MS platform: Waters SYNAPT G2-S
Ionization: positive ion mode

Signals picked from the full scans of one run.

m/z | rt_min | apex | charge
236.925 | 12.58 | 3.3e2 | -
233.060 | 12.58 | 3.2e2 | -
738.612 | 12.60 | 5.1e2 | -
333.056 | 12.60 | 4.9e2 | -
306.043 | 12.60 | 4.1e2 | -
147.008 | 12.60 | 3.9e2 | -
237.070 | 12.62 | 4.5e2 | -
166.084 | 12.62 | 3.4e2 | -
362.120 | 12.62 | 3.4e2 | -
304.082 | 12.63 | 5.1e2 | -
306.055 | 12.63 | 4.3e2 | -
303.103 | 12.63 | 4.1e2 | -
674.305 | 12.63 | 3.9e2 | -
163.074 | 12.63 | 3.6e2 | -
252.120 | 12.63 | 3.1e2 | -
435.172 | 12.63 | 2.8e2 | -
461.197 | 12.66 | 4.9e2 | -
334.067 | 12.66 | 3.9e2 | -
185.060 | 12.66 | 3.6e2 | -
670.263 | 12.66 | 3.6e2 | -
135.079 | 12.66 | 3.5e2 | -
169.047 | 12.66 | 3.4e2 | -
777.374 | 12.66 | 3.3e2 | -
371.111 | 12.68 | 4.0e2 | -
741.300 | 12.68 | 3.4e2 | -
361.143 | 12.68 | 3.2e2 | -
644.484 | 12.68 | 3.0e2 | -
488.198 | 12.70 | 4.7e2 | -
294.139 | 12.70 | 4.6e2 | -
295.173 | 12.70 | 3.8e2 | -
335.336 | 12.70 | 3.4e2 | -
361.084 | 12.70 | 3.2e2 | -
572.230 | 12.70 | 3.0e2 | -
228.101 | 12.71 | 5.7e2 | -
374.338 | 12.71 | 4.3e2 | -
691.585 | 12.71 | 3.8e2 | -
388.121 | 12.71 | 3.2e2 | -
353.212 | 12.71 | 3.1e2 | -
116.069 | 12.73 | 5.0e2 | -
186.072 | 12.73 | 3.7e2 | -
